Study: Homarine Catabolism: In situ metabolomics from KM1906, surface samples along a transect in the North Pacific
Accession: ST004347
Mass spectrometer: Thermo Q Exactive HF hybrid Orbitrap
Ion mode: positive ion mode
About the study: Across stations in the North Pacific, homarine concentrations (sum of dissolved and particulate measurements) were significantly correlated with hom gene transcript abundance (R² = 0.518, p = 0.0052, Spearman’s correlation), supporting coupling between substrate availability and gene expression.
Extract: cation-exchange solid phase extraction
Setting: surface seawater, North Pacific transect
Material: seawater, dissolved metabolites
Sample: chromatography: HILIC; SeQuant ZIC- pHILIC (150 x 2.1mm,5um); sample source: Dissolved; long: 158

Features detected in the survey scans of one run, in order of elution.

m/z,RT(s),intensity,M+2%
522.824,1297,1.6e4,-
128.107,1298,1.9e4,-
140.126,1298,1.5e4,-
187.945,1299,1.9e4,-
140.107,1299,1.6e4,-
182.165,1300,1.7e4,-
202.109,1300,1.6e4,-
255.116,1300,1.5e4,-
262.900,1302,1.8e4,-
92.071,1302,1.6e4,-
328.834,1302,1.5e4,-
344.892,1303,3.5e4,-
346.883,1303,2.1e4,-
270.885,1303,1.7e4,-
440.876,1303,1.5e4,-
204.913,1306,3.0e4,-
72.045,1306,1.6e4,-
91.030,1306,1.5e4,-
420.332,1307,1.8e4,-
77.039,1308,4.2e4,-
304.882,1309,2.0e4,-
113.060,1309,1.8e4,-
492.866,1309,1.7e4,-
188.128,1310,2.7e4,-
169.086,1310,1.6e4,-
178.123,1310,1.5e4,-
211.097,1310,1.5e4,-
89.060,1312,1.7e4,-
84.912,1313,1.4e4,-
527.886,1314,2.5e4,-
652.758,1314,1.8e4,-
160.901,1314,1.7e4,-
268.902,1315,1.5e4,-
129.091,1316,1.6e4,-
